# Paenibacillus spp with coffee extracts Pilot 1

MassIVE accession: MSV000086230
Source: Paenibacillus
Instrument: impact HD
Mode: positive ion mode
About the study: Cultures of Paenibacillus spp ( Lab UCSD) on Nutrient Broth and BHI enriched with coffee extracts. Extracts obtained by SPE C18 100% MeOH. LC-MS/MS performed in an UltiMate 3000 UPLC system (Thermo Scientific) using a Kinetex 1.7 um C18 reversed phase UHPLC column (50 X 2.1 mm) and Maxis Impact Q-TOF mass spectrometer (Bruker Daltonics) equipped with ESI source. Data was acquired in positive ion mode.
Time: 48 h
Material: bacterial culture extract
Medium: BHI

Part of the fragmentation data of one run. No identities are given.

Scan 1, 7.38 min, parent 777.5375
DOMINANT [> 50 %] at m/z 777.537.
MINOR [4–15 %] at m/z 748.515	749.017.
TRACE [≤ 4 %] at m/z 755.842	775.519	749.518	775.854	774.853	775.189	721.818.

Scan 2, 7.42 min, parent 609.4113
DOMINANT [> 50 %] at m/z 609.411.
MINOR [4–15 %] at m/z 590.397	590.063	590.734.
TRACE [≤ 4 %] at m/z 591.066	184.866	589.390	104.957	589.727	214.947.

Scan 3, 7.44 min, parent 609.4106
DOMINANT [> 50 %] at m/z 609.410.
MINOR [4–15 %] at m/z 590.061	590.397.
TRACE [≤ 4 %] at m/z 590.730	591.067	589.730	254.966	172.955	589.393	184.867.

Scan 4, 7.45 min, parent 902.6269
DOMINANT [> 50 %] at m/z 902.627.
MAJOR [15–50 %] at m/z 873.605	874.108.
MINOR [4–15 %] at m/z 874.610	778.040.
TRACE [≤ 4 %] at m/z 777.540	838.564	778.541	875.113	873.100.

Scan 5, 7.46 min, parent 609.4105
DOMINANT [> 50 %] at m/z 609.411.
MINOR [4–15 %] at m/z 590.063.
TRACE [≤ 4 %] at m/z 590.397	590.733	214.947	589.726	447.291	589.388	104.958	606.389.

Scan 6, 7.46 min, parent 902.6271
DOMINANT [> 50 %] at m/z 902.627.
MAJOR [15–50 %] at m/z 873.605.
MINOR [4–15 %] at m/z 874.107	777.535	874.606	778.039.
TRACE [≤ 4 %] at m/z 872.596	778.536	838.230	838.895.

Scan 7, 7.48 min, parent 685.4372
DOMINANT [> 50 %] at m/z 685.437.
MINOR [4–15 %] at m/z 682.456	682.117	682.785.
TRACE [≤ 4 %] at m/z 683.456	519.256	683.123	609.742	609.420	186.972.

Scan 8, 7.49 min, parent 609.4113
DOMINANT [> 50 %] at m/z 609.411.
TRACE [≤ 4 %] at m/z 590.399	590.064	590.731	175.108	117.059	172.955.

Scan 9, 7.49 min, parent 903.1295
DOMINANT [> 50 %] at m/z 903.129.
MINOR [4–15 %] at m/z 901.622	873.608	874.108	777.533	778.038.
TRACE [≤ 4 %] at m/z 874.612	778.542	117.060	872.594.

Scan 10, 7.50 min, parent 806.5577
DOMINANT [> 50 %] at m/z 806.558.
MAJOR [15–50 %] at m/z 777.536	778.038.
MINOR [4–15 %] at m/z 778.542	804.542	804.208	804.876.
TRACE [≤ 4 %] at m/z 779.041	789.525	789.864.

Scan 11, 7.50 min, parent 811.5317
DOMINANT [> 50 %] at m/z 778.039	777.537	778.539.
MAJOR [15–50 %] at m/z 808.063	779.043	807.562.
MINOR [4–15 %] at m/z 809.215	809.547	808.564	808.881.

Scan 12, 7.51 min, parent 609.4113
DOMINANT [> 50 %] at m/z 609.410.
TRACE [≤ 4 %] at m/z 590.059.

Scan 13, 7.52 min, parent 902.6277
DOMINANT [> 50 %] at m/z 902.627.
TRACE [≤ 4 %] at m/z 873.604	777.537	778.040	874.105	778.539	838.564	838.900	872.590	117.059.

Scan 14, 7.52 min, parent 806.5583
DOMINANT [> 50 %] at m/z 806.558.
MAJOR [15–50 %] at m/z 777.536	778.039.
MINOR [4–15 %] at m/z 804.541	778.541	804.205.
TRACE [≤ 4 %] at m/z 804.873	157.097	789.870	789.529.

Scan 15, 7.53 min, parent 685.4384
DOMINANT [> 50 %] at m/z 685.436.
MINOR [4–15 %] at m/z 682.452	682.116	682.787.
TRACE [≤ 4 %] at m/z 683.119	683.459	628.753	609.407	667.440	519.258.

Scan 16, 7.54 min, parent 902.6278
DOMINANT [> 50 %] at m/z 902.628.
TRACE [≤ 4 %] at m/z 778.042	777.536	873.609	175.110	823.559	843.571	778.542	843.233	823.890.

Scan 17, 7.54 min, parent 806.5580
DOMINANT [> 50 %] at m/z 806.558.
MINOR [4–15 %] at m/z 777.537	778.040.
TRACE [≤ 4 %] at m/z 804.536	778.539	804.873	804.206	157.097	779.042	789.532.

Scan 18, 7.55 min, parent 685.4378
DOMINANT [> 50 %] at m/z 685.438.
MINOR [4–15 %] at m/z 682.449	682.118.
TRACE [≤ 4 %] at m/z 682.790	683.120	629.092	683.458	628.755	609.406	658.779.

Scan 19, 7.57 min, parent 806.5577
DOMINANT [> 50 %] at m/z 806.557.
MINOR [4–15 %] at m/z 777.536	778.038.
TRACE [≤ 4 %] at m/z 804.539	157.097	804.206	804.872	778.541	780.522	760.518.

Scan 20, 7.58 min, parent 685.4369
DOMINANT [> 50 %] at m/z 685.436.
MINOR [4–15 %] at m/z 682.451.
TRACE [≤ 4 %] at m/z 629.094	628.764	682.118	682.787	609.745	683.117	629.425	658.437.

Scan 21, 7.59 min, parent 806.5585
DOMINANT [> 50 %] at m/z 806.558.
TRACE [≤ 4 %] at m/z 157.097	804.541	777.540	778.041	804.206	804.874	215.144.

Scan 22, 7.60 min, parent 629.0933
DOMINANT [> 50 %] at m/z 629.093.
MINOR [4–15 %] at m/z 609.410	609.744	610.079.
TRACE [≤ 4 %] at m/z 610.410	608.737	627.408	627.540	609.078	104.960.

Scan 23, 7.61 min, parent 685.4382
DOMINANT [> 50 %] at m/z 685.438.
MINOR [4–15 %] at m/z 629.091.
TRACE [≤ 4 %] at m/z 628.756	629.426	682.454	609.748	682.785	683.124	683.459	660.428.

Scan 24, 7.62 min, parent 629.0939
DOMINANT [> 50 %] at m/z 629.094.
MINOR [4–15 %] at m/z 609.413	609.743	610.079.
TRACE [≤ 4 %] at m/z 610.414	610.748	608.742	389.244	627.536	525.349.

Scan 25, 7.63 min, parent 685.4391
DOMINANT [> 50 %] at m/z 685.438.
TRACE [≤ 4 %] at m/z 629.095	629.427	628.758	682.786	682.458	682.120	647.366	609.746	610.084.

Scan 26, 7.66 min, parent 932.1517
DOMINANT [> 50 %] at m/z 932.151.
MAJOR [15–50 %] at m/z 902.626	903.130	930.644.
MINOR [4–15 %] at m/z 903.630	806.559	872.589	807.061.
TRACE [≤ 4 %] at m/z 872.921	807.561.

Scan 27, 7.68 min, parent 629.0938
DOMINANT [> 50 %] at m/z 629.094.
TRACE [≤ 4 %] at m/z 609.411	609.747	610.083	117.060	627.405	104.960	609.076.

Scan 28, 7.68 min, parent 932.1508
DOMINANT [> 50 %] at m/z 932.152.
MINOR [4–15 %] at m/z 930.644	903.129	902.630.
TRACE [≤ 4 %] at m/z 806.558	807.064	877.263	903.631	906.612	877.597.

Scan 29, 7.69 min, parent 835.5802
DOMINANT [> 50 %] at m/z 835.580.
MAJOR [15–50 %] at m/z 806.560	807.059.
MINOR [4–15 %] at m/z 807.560	809.213	685.437	809.550.
TRACE [≤ 4 %] at m/z 775.194	686.438	809.882.

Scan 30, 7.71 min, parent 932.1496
DOMINANT [> 50 %] at m/z 932.150.
MINOR [4–15 %] at m/z 930.642.
TRACE [≤ 4 %] at m/z 902.625	877.259	903.131	806.557	876.928	906.941	906.613	877.589.

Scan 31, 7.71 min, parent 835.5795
DOMINANT [> 50 %] at m/z 835.578.
MAJOR [15–50 %] at m/z 806.555.
MINOR [4–15 %] at m/z 807.060	685.436	809.212	807.557	809.545.
TRACE [≤ 4 %] at m/z 779.525	775.525	775.187.

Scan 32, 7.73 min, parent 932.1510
DOMINANT [> 50 %] at m/z 932.151.
MINOR [4–15 %] at m/z 930.642.
TRACE [≤ 4 %] at m/z 877.261	876.926	877.597	902.628	906.946	806.565	903.133	877.918.

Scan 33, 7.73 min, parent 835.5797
DOMINANT [> 50 %] at m/z 835.579.
MINOR [4–15 %] at m/z 806.558	807.059	685.437.
TRACE [≤ 4 %] at m/z 809.547	809.212	157.098	807.560	780.194	779.527.

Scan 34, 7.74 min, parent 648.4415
DOMINANT [> 50 %] at m/z 648.440.
MAJOR [15–50 %] at m/z 628.758	629.093	629.428.
MINOR [4–15 %] at m/z 629.760.
TRACE [≤ 4 %] at m/z 628.420	630.098	628.084	172.955	608.425.

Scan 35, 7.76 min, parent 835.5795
DOMINANT [> 50 %] at m/z 835.579.
TRACE [≤ 4 %] at m/z 806.556	807.056	685.434	809.213	779.859	809.542	779.529	157.096	780.185.

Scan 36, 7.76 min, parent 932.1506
DOMINANT [> 50 %] at m/z 932.150.
MINOR [4–15 %] at m/z 930.640	877.261.
TRACE [≤ 4 %] at m/z 876.927	877.589	877.924	835.578	906.947	910.944	186.101.

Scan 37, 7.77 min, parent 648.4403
DOMINANT [> 50 %] at m/z 648.440.
MAJOR [15–50 %] at m/z 628.758	629.093	629.428.
MINOR [4–15 %] at m/z 629.762.
TRACE [≤ 4 %] at m/z 628.421	630.094	608.424	628.088	244.113.

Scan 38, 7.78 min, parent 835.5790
DOMINANT [> 50 %] at m/z 835.579.
TRACE [≤ 4 %] at m/z 685.438	779.860	779.523	813.884	780.197	157.095	806.553	809.212	686.443.

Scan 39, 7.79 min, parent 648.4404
DOMINANT [> 50 %] at m/z 648.440.
MAJOR [15–50 %] at m/z 628.757	629.092.
MINOR [4–15 %] at m/z 629.425	629.761.
TRACE [≤ 4 %] at m/z 608.418	628.422	628.087	609.425	630.094.

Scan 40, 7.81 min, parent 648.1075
DOMINANT [> 50 %] at m/z 648.107.
MAJOR [15–50 %] at m/z 628.758.
MINOR [4–15 %] at m/z 629.094	629.429.
TRACE [≤ 4 %] at m/z 608.420	629.765	609.425	628.422	630.096	628.087.

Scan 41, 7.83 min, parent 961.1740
DOMINANT [> 50 %] at m/z 961.174.
MAJOR [15–50 %] at m/z 931.649	932.151	959.663.
MINOR [4–15 %] at m/z 932.654	836.084	835.579	877.261	836.587.
TRACE [≤ 4 %] at m/z 933.161.

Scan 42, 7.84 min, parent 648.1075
DOMINANT [> 50 %] at m/z 648.107.
MINOR [4–15 %] at m/z 629.094	628.759.
TRACE [≤ 4 %] at m/z 629.428	608.422	629.768	609.423	117.060	628.088	438.282.

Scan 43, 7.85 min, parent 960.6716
DOMINANT [> 50 %] at m/z 960.670.
MINOR [4–15 %] at m/z 931.651	932.151	835.581	932.651	836.080	836.587.
TRACE [≤ 4 %] at m/z 877.592	911.291	933.151.

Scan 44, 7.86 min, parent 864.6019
DOMINANT [> 50 %] at m/z 864.601.
MAJOR [15–50 %] at m/z 835.580	836.082	862.587	862.921	862.250.
MINOR [4–15 %] at m/z 836.586	843.243	843.579.
TRACE [≤ 4 %] at m/z 813.890.

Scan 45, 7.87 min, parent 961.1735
DOMINANT [> 50 %] at m/z 961.173.
MAJOR [15–50 %] at m/z 959.659.
MINOR [4–15 %] at m/z 932.153	931.650	836.083	835.575	932.651.
TRACE [≤ 4 %] at m/z 836.589	877.264	933.157.

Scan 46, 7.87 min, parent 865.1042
DOMINANT [> 50 %] at m/z 865.103.
MAJOR [15–50 %] at m/z 835.580	836.081	862.585	862.918	862.251.
MINOR [4–15 %] at m/z 836.582	863.253	863.586	813.551.

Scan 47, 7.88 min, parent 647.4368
DOMINANT [> 50 %] at m/z 647.435.
MAJOR [15–50 %] at m/z 608.418	629.095	628.762.
MINOR [4–15 %] at m/z 609.426	629.430	389.245	447.287	175.109.
TRACE [≤ 4 %] at m/z 117.061.

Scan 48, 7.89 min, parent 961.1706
DOMINANT [> 50 %] at m/z 961.172.
MINOR [4–15 %] at m/z 959.659	931.647	932.149.
TRACE [≤ 4 %] at m/z 835.581	911.277	911.626	877.254	932.655	877.589.

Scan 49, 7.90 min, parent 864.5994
DOMINANT [> 50 %] at m/z 864.601.
MAJOR [15–50 %] at m/z 862.583	835.578	862.918	862.249.
MINOR [4–15 %] at m/z 836.082	813.888	836.579.
TRACE [≤ 4 %] at m/z 843.232	814.221.

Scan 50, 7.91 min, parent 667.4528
DOMINANT [> 50 %] at m/z 667.452	648.104	648.439.
MAJOR [15–50 %] at m/z 648.775.
MINOR [4–15 %] at m/z 649.105	665.358	647.433	519.261	647.769	663.940.

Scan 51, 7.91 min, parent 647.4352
DOMINANT [> 50 %] at m/z 647.433.
MAJOR [15–50 %] at m/z 608.418.
MINOR [4–15 %] at m/z 609.425	117.059	628.753	629.093	175.109	409.259	389.242.
TRACE [≤ 4 %] at m/z 351.215.

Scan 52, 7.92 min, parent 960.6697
DOMINANT [> 50 %] at m/z 960.670.
TRACE [≤ 4 %] at m/z 911.276	911.625	910.948	931.648	932.147	877.269	836.078	117.060	835.580.

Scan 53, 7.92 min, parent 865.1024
DOMINANT [> 50 %] at m/z 865.102.
MAJOR [15–50 %] at m/z 862.582	862.917	862.249.
MINOR [4–15 %] at m/z 863.254	835.576	863.588	836.080.
TRACE [≤ 4 %] at m/z 836.580	813.550.

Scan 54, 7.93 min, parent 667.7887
DOMINANT [> 50 %] at m/z 667.788	648.105	648.440.
MAJOR [15–50 %] at m/z 648.775	649.107.
MINOR [4–15 %] at m/z 665.357	519.258	647.772.
TRACE [≤ 4 %] at m/z 649.445	647.430.

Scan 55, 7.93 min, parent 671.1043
DOMINANT [> 50 %] at m/z 667.788	648.440	648.106	668.122.
MAJOR [15–50 %] at m/z 667.452	648.776	668.456	649.110.
MINOR [4–15 %] at m/z 668.791	649.443.

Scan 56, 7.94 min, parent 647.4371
DOMINANT [> 50 %] at m/z 647.433.
MINOR [4–15 %] at m/z 608.420	389.240	628.757	117.060	438.280	629.089	645.556	505.333	447.287.

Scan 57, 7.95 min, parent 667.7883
DOMINANT [> 50 %] at m/z 667.787.
MAJOR [15–50 %] at m/z 648.108	648.440	648.775.
MINOR [4–15 %] at m/z 649.107.
TRACE [≤ 4 %] at m/z 649.442	519.257	665.351	647.767	647.431.

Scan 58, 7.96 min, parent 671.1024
DOMINANT [> 50 %] at m/z 667.787	668.121	648.440	648.106.
MAJOR [15–50 %] at m/z 667.452	668.456	648.772.
MINOR [4–15 %] at m/z 649.108	668.789	649.441.

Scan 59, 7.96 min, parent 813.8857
DOMINANT [> 50 %] at m/z 813.885.
MINOR [4–15 %] at m/z 648.106	794.200	760.180	765.181	789.874	794.533	751.493.
TRACE [≤ 4 %] at m/z 798.774	760.513.

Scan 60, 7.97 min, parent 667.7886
DOMINANT [> 50 %] at m/z 667.788.
MAJOR [15–50 %] at m/z 648.440	648.106	648.776.
MINOR [4–15 %] at m/z 649.111.
TRACE [≤ 4 %] at m/z 665.357	519.257	649.442	647.763	647.436.

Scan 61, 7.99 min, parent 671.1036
DOMINANT [> 50 %] at m/z 667.788	668.122.
MAJOR [15–50 %] at m/z 667.454	648.441	648.107	668.457	648.774.
MINOR [4–15 %] at m/z 668.791	649.109	649.442.

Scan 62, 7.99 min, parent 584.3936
DOMINANT [> 50 %] at m/z 584.394.
MAJOR [15–50 %] at m/z 519.257.
MINOR [4–15 %] at m/z 520.260	186.972	172.958.
TRACE [≤ 4 %] at m/z 158.938	240.952	228.966	184.864	214.951.

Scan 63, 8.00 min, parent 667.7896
DOMINANT [> 50 %] at m/z 667.789.
MAJOR [15–50 %] at m/z 648.107	648.440.
MINOR [4–15 %] at m/z 648.776	649.111.
TRACE [≤ 4 %] at m/z 649.446	519.258	665.356	157.078	389.243.

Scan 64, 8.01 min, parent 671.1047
DOMINANT [> 50 %] at m/z 667.788	668.123.
MAJOR [15–50 %] at m/z 667.453	648.107	648.441	668.458	648.775.
MINOR [4–15 %] at m/z 668.792	649.110	669.127.

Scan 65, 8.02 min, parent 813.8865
DOMINANT [> 50 %] at m/z 813.887.
MINOR [4–15 %] at m/z 648.443	765.180	789.874	240.950	811.528	648.103	648.774	760.512	765.516.

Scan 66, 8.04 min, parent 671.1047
DOMINANT [> 50 %] at m/z 667.789	668.124.
MAJOR [15–50 %] at m/z 667.454	668.458	648.441	648.106.
MINOR [4–15 %] at m/z 668.793	648.775	649.112.
TRACE [≤ 4 %] at m/z 669.126.

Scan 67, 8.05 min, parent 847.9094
DOMINANT [> 50 %] at m/z 847.908.
MINOR [4–15 %] at m/z 685.434	799.208	799.540	798.872	789.866	686.440	828.566	794.542	790.199.

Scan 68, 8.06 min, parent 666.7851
DOMINANT [> 50 %] at m/z 666.783.
MAJOR [15–50 %] at m/z 648.441	648.107	648.777.
MINOR [4–15 %] at m/z 649.115	519.261	663.446.
TRACE [≤ 4 %] at m/z 447.284	663.111	380.241.

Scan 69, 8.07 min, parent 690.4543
DOMINANT [> 50 %] at m/z 667.454	667.789	687.456	668.123.
MAJOR [15–50 %] at m/z 687.139	668.458	686.802	687.807.
MINOR [4–15 %] at m/z 667.118	666.784.

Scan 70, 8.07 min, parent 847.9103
DOMINANT [> 50 %] at m/z 847.908.
MINOR [4–15 %] at m/z 799.213	685.438	799.549	823.552	789.865	798.879	667.451	799.888	240.952.

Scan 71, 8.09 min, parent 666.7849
DOMINANT [> 50 %] at m/z 666.782.
MAJOR [15–50 %] at m/z 648.107	648.440	648.773.
MINOR [4–15 %] at m/z 519.256	649.110	663.454	621.427.
TRACE [≤ 4 %] at m/z 175.107	389.241.

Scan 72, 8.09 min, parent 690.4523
DOMINANT [> 50 %] at m/z 667.788	667.454	687.134	687.461	668.125.
MAJOR [15–50 %] at m/z 668.458	686.802	687.804.
MINOR [4–15 %] at m/z 668.792	667.118.

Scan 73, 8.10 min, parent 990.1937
DOMINANT [> 50 %] at m/z 990.192.
MINOR [4–15 %] at m/z 988.684	930.634	930.967	960.664	961.174	930.295	931.305.
TRACE [≤ 4 %] at m/z 931.646	961.692.

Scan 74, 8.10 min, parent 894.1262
DOMINANT [> 50 %] at m/z 894.123.
MAJOR [15–50 %] at m/z 864.600	865.104.
MINOR [4–15 %] at m/z 833.239	833.564	865.606	832.895	847.904	833.897.
TRACE [≤ 4 %] at m/z 848.243.

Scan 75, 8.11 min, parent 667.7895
DOMINANT [> 50 %] at m/z 667.789.
TRACE [≤ 4 %] at m/z 648.107	648.442	648.775	519.258	447.289	467.302	389.246.

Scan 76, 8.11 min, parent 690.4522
DOMINANT [> 50 %] at m/z 667.789	667.454	687.137	687.465	668.123.
MAJOR [15–50 %] at m/z 686.801	687.806	668.458.
MINOR [4–15 %] at m/z 688.449	666.782.

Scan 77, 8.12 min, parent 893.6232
DOMINANT [> 50 %] at m/z 893.623.
MINOR [4–15 %] at m/z 833.567	864.601	865.102	833.234	832.902	833.906	867.258.
TRACE [≤ 4 %] at m/z 157.097	847.905.

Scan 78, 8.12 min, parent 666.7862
DOMINANT [> 50 %] at m/z 666.783.
MAJOR [15–50 %] at m/z 648.105.
MINOR [4–15 %] at m/z 648.441	519.260	467.305	649.110	175.109.
TRACE [≤ 4 %] at m/z 447.286	311.279	172.955.

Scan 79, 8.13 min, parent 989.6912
DOMINANT [> 50 %] at m/z 989.689.
MINOR [4–15 %] at m/z 930.960	930.628	930.294	931.298.
TRACE [≤ 4 %] at m/z 882.265	894.622	960.659	864.593	847.915.

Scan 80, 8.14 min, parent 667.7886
DOMINANT [> 50 %] at m/z 667.788.
TRACE [≤ 4 %] at m/z 648.108	648.441	519.256	389.243	409.257.

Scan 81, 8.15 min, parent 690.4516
DOMINANT [> 50 %] at m/z 687.135	667.454	687.467	667.789	668.123.
MAJOR [15–50 %] at m/z 686.800	687.804	668.455.
MINOR [4–15 %] at m/z 688.139	688.459.

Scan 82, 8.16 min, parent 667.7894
DOMINANT [> 50 %] at m/z 667.788.
TRACE [≤ 4 %] at m/z 519.258	438.282	117.060.

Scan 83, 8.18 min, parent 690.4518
DOMINANT [> 50 %] at m/z 687.136	687.468	667.454	667.789.
MAJOR [15–50 %] at m/z 668.123	686.799	687.806	668.457.
MINOR [4–15 %] at m/z 688.139	688.463.

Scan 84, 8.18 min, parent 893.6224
DOMINANT [> 50 %] at m/z 893.622.
MINOR [4–15 %] at m/z 833.569	833.229	832.899	867.256	833.900	867.584.
TRACE [≤ 4 %] at m/z 847.911	867.932	866.923.

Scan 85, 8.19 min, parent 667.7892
DOMINANT [> 50 %] at m/z 667.788.
TRACE [≤ 4 %] at m/z 519.255	175.109	467.307	496.326.

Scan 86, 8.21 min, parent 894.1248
DOMINANT [> 50 %] at m/z 894.124.
MINOR [4–15 %] at m/z 833.234	832.903.
TRACE [≤ 4 %] at m/z 833.904	833.576	867.589	157.098	834.240	867.925	847.578.

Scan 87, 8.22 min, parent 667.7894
DOMINANT [> 50 %] at m/z 667.788.
TRACE [≤ 4 %] at m/z 519.258	438.278	389.242	447.288.

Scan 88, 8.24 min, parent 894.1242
DOMINANT [> 50 %] at m/z 894.123.
MINOR [4–15 %] at m/z 833.234	832.894.
TRACE [≤ 4 %] at m/z 833.560	867.586	833.901	867.920	867.251	157.096	834.240.

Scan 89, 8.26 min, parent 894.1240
DOMINANT [> 50 %] at m/z 894.123.
MINOR [4–15 %] at m/z 832.899	833.562	833.228.
TRACE [≤ 4 %] at m/z 157.096	867.586	867.922	833.907	226.934	867.256.

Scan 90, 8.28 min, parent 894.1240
DOMINANT [> 50 %] at m/z 894.124.
MINOR [4–15 %] at m/z 833.232	832.900	867.595.
TRACE [≤ 4 %] at m/z 833.567	867.925	685.436	229.123	867.251	868.261.

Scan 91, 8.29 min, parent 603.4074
DOMINANT [> 50 %] at m/z 603.406.
MAJOR [15–50 %] at m/z 519.259.
MINOR [4–15 %] at m/z 520.258	601.550.
TRACE [≤ 4 %] at m/z 172.956	158.942	254.965	589.728	186.968	104.959.

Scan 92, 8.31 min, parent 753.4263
DOMINANT [> 50 %] at m/z 685.437	686.441.
MINOR [4–15 %] at m/z 88.076	687.442	750.510	750.173	750.846.
TRACE [≤ 4 %] at m/z 706.149	687.137	686.799.

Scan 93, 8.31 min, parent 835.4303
DOMINANT [> 50 %] at m/z 685.437.
MAJOR [15–50 %] at m/z 686.440.
MINOR [4–15 %] at m/z 687.444	833.227	833.568	832.894.
TRACE [≤ 4 %] at m/z 833.900	173.053	688.446	175.011.

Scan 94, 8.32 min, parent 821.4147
DOMINANT [> 50 %] at m/z 685.436.
MAJOR [15–50 %] at m/z 686.440.
MINOR [4–15 %] at m/z 687.444	818.556	818.221	818.890	819.225	158.129.
TRACE [≤ 4 %] at m/z 819.555	688.447.

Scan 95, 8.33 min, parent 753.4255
DOMINANT [> 50 %] at m/z 685.436.
MAJOR [15–50 %] at m/z 686.439.
MINOR [4–15 %] at m/z 88.077	687.443	750.509	750.174	750.843.
TRACE [≤ 4 %] at m/z 751.178	687.133	751.508.

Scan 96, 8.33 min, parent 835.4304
DOMINANT [> 50 %] at m/z 685.437.
MAJOR [15–50 %] at m/z 686.441.
MINOR [4–15 %] at m/z 687.442	833.235	833.568	832.897.
TRACE [≤ 4 %] at m/z 833.908	687.137	688.446	172.955.

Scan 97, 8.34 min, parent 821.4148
DOMINANT [> 50 %] at m/z 685.437	686.440.
MINOR [4–15 %] at m/z 818.556	687.444	818.893	818.222	158.129.
TRACE [≤ 4 %] at m/z 819.225	686.803	688.446.

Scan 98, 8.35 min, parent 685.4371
DOMINANT [> 50 %] at m/z 685.437.

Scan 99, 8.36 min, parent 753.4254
DOMINANT [> 50 %] at m/z 685.437.
MAJOR [15–50 %] at m/z 686.440.
MINOR [4–15 %] at m/z 687.445	88.076	750.509	750.176.
TRACE [≤ 4 %] at m/z 750.845	688.447	706.490	687.142.

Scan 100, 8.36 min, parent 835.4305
DOMINANT [> 50 %] at m/z 685.436.
MAJOR [15–50 %] at m/z 686.440.
MINOR [4–15 %] at m/z 687.443.
TRACE [≤ 4 %] at m/z 832.897	833.230	833.570	173.056	703.449	688.442	175.008.
